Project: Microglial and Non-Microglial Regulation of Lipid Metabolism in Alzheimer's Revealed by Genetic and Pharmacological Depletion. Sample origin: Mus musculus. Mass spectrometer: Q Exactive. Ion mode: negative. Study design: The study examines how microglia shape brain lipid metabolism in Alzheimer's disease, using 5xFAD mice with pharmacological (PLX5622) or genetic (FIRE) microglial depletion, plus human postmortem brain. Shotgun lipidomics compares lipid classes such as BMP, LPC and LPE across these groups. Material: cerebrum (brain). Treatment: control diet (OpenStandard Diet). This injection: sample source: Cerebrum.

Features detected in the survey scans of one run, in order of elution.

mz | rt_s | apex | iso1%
723.454 | 118 | 3.7e3 | -
948.859 | 119 | 1.3e4 | -
558.334 | 119 | 7.0e3 | -
860.589 | 119 | 6.4e3 | -
642.427 | 119 | 6.2e3 | -
802.956 | 119 | 6.2e3 | -
623.596 | 119 | 6.1e3 | -
658.442 | 119 | 5.6e3 | -
635.448 | 119 | 5.3e3 | -
735.978 | 119 | 5.2e3 | -
748.523 | 119 | 1.0e4 | -
625.952 | 119 | 5.8e3 | -
859.872 | 120 | 7.3e3 | -
867.928 | 120 | 6.8e3 | -
729.560 | 120 | 6.7e3 | -
698.490 | 120 | 5.9e3 | -
740.382 | 120 | 5.9e3 | -
958.421 | 120 | 5.4e3 | -
749.491 | 120 | 1.8e4 | -
843.431 | 120 | 1.7e4 | -
976.420 | 120 | 1.6e4 | -
925.424 | 120 | 1.2e4 | -
993.421 | 120 | 1.1e4 | -
879.604 | 120 | 1.0e4 | -
739.507 | 120 | 9.3e3 | -
744.460 | 120 | 8.9e3 | -
771.529 | 120 | 8.7e3 | -
678.463 | 120 | 8.4e3 | -
798.535 | 120 | 7.6e3 | -
893.534 | 120 | 7.5e3 | -
966.847 | 120 | 7.4e3 | -
727.001 | 120 | 7.0e3 | -
858.469 | 120 | 6.5e3 | -
787.566 | 120 | 6.1e3 | -
682.475 | 120 | 6.0e3 | -
954.839 | 120 | 5.7e3 | -
844.603 | 120 | 5.6e3 | -
796.985 | 120 | 5.6e3 | -
569.330 | 120 | 5.6e3 | -
603.249 | 120 | 5.3e3 | -
691.525 | 120 | 5.3e3 | -
688.480 | 124 | 2.1e4 | -
907.924 | 124 | 2.0e4 | -
722.511 | 124 | 1.9e4 | 44
660.551 | 124 | 1.9e4 | -
744.552 | 124 | 1.9e4 | -
818.485 | 124 | 1.6e4 | 50
776.556 | 124 | 1.4e4 | -
611.093 | 124 | 1.4e4 | -
746.486 | 124 | 1.3e4 | -
883.923 | 124 | 1.2e4 | -
779.560 | 124 | 1.2e4 | -
754.572 | 124 | 1.1e4 | -
818.527 | 124 | 1.1e4 | -
788.521 | 124 | 1.1e4 | -
833.927 | 124 | 1.0e4 | -
856.508 | 124 | 1.0e4 | -
747.977 | 124 | 9.6e3 | -
586.494 | 124 | 9.5e3 | -
803.561 | 124 | 9.0e3 | -
861.546 | 124 | 8.9e3 | -
860.635 | 124 | 8.2e3 | -
587.343 | 124 | 7.6e3 | -
860.590 | 124 | 7.6e3 | -
807.533 | 124 | 7.1e3 | -
874.928 | 125 | 2.2e4 | -
720.516 | 125 | 2.2e4 | -
748.985 | 125 | 1.7e4 | -
862.605 | 125 | 1.6e4 | 44
750.934 | 125 | 1.3e4 | -
750.497 | 125 | 1.3e4 | -
892.530 | 125 | 1.2e4 | -
846.526 | 125 | 1.2e4 | -
840.563 | 125 | 1.2e4 | -
817.532 | 125 | 1.1e4 | -
975.421 | 125 | 1.1e4 | -
944.802 | 125 | 9.9e3 | -
940.922 | 125 | 9.6e3 | -
957.786 | 125 | 9.3e3 | -
585.471 | 125 | 9.2e3 | -
725.439 | 125 | 9.1e3 | -
810.436 | 125 | 9.8e3 | 152
905.618 | 125 | 8.7e3 | -
812.578 | 125 | 7.9e3 | -
993.924 | 125 | 7.9e3 | -
952.946 | 125 | 7.7e3 | -
789.975 | 125 | 7.5e3 | -
973.834 | 125 | 7.2e3 | -
729.561 | 125 | 7.1e3 | -
809.875 | 125 | 6.8e3 | -
628.909 | 125 | 5.1e3 | -
725.490 | 126 | 9.6e3 | -
561.377 | 126 | 9.0e3 | -
876.874 | 126 | 8.2e3 | -
629.351 | 126 | 7.6e3 | -
658.442 | 126 | 6.6e3 | -
868.560 | 126 | 6.4e3 | -
796.985 | 126 | 5.3e3 | -
765.565 | 126 | 1.4e4 | -
844.640 | 126 | 1.0e4 | -
585.325 | 127 | 2.1e4 | -
600.510 | 127 | 2.0e4 | -
793.435 | 127 | 1.9e4 | -
974.918 | 127 | 1.9e4 | -
708.944 | 127 | 1.7e4 | -
700.937 | 127 | 1.5e4 | -
807.498 | 127 | 1.5e4 | -
710.444 | 127 | 1.4e4 | -
609.451 | 127 | 1.4e4 | -
644.957 | 127 | 1.3e4 | -
765.524 | 127 | 1.3e4 | -
934.939 | 127 | 1.2e4 | -
724.483 | 127 | 1.2e4 | 71
757.383 | 127 | 1.2e4 | -
986.931 | 127 | 1.1e4 | -
573.326 | 127 | 1.1e4 | -
620.863 | 127 | 1.1e4 | -
760.985 | 127 | 1.0e4 | -
620.416 | 127 | 1.0e4 | -
959.923 | 127 | 1.0e4 | -
573.289 | 127 | 9.9e3 | -
825.432 | 127 | 9.5e3 | -
738.958 | 127 | 9.2e3 | -
598.707 | 127 | 9.1e3 | -
721.500 | 127 | 8.9e3 | -
864.567 | 127 | 8.7e3 | -
759.433 | 127 | 8.1e3 | -
861.942 | 127 | 7.3e3 | -
822.925 | 127 | 7.1e3 | -
733.933 | 127 | 6.0e3 | -
659.402 | 127 | 5.9e3 | -
759.534 | 127 | 5.7e3 | -
648.633 | 127 | 5.2e3 | -
693.442 | 127 | 2.2e4 | -
584.949 | 127 | 1.9e4 | -
812.541 | 127 | 1.8e4 | -
560.959 | 127 | 1.7e4 | -
859.426 | 127 | 1.5e4 | -
770.950 | 127 | 1.4e4 | -
717.938 | 127 | 1.4e4 | -
674.482 | 127 | 1.3e4 | -
576.446 | 127 | 1.2e4 | -
577.453 | 127 | 8.8e3 | -
783.930 | 127 | 8.0e3 | -
615.335 | 127 | 7.6e3 | -
835.622 | 127 | 6.0e3 | -
641.536 | 127 | 5.8e3 | -
723.454 | 127 | 5.3e3 | -
698.490 | 127 | 5.1e3 | -
802.955 | 128 | 4.7e3 | -
831.535 | 131 | 8.5e3 | -
603.320 | 131 | 7.6e3 | -
744.951 | 131 | 6.3e3 | -
646.953 | 131 | 5.6e3 | -
681.471 | 131 | 1.5e4 | -
575.955 | 131 | 1.4e4 | -
817.576 | 131 | 1.4e4 | -
909.423 | 131 | 1.3e4 | 86
634.946 | 131 | 1.3e4 | -
710.948 | 131 | 1.2e4 | -
807.931 | 131 | 1.2e4 | -
787.852 | 131 | 1.2e4 | -
586.862 | 131 | 1.1e4 | -
845.563 | 131 | 7.1e3 | -
825.434 | 131 | 6.7e3 | -
570.617 | 131 | 6.6e3 | -
905.618 | 131 | 6.5e3 | -
784.936 | 131 | 6.3e3 | -
593.285 | 131 | 6.1e3 | -
723.977 | 131 | 5.7e3 | -
744.460 | 131 | 5.1e3 | -
826.431 | 132 | 2.0e4 | -
708.935 | 132 | 1.8e4 | -
893.427 | 132 | 1.4e4 | -
872.838 | 132 | 1.3e4 | -
674.941 | 132 | 1.3e4 | -
842.432 | 132 | 7.6e3 | -
551.953 | 132 | 6.9e3 | -
588.678 | 133 | 8.5e3 | -
592.450 | 133 | 6.5e3 | -
723.476 | 133 | 9.9e3 | -
559.455 | 133 | 9.4e3 | -
584.949 | 134 | 2.1e4 | -
767.935 | 134 | 1.6e4 | -
738.502 | 134 | 1.5e4 | -
904.615 | 134 | 1.4e4 | -
853.843 | 134 | 1.2e4 | -
812.540 | 134 | 1.2e4 | -
761.993 | 134 | 1.2e4 | -
658.379 | 134 | 1.1e4 | -
620.416 | 134 | 1.1e4 | -
656.443 | 134 | 1.0e4 | -
836.941 | 134 | 1.0e4 | -
794.947 | 134 | 1.0e4 | -
560.588 | 134 | 9.3e3 | -
892.426 | 134 | 9.1e3 | -
586.365 | 134 | 7.8e3 | -
772.985 | 134 | 7.5e3 | -
574.313 | 134 | 7.2e3 | -
643.946 | 134 | 7.2e3 | -
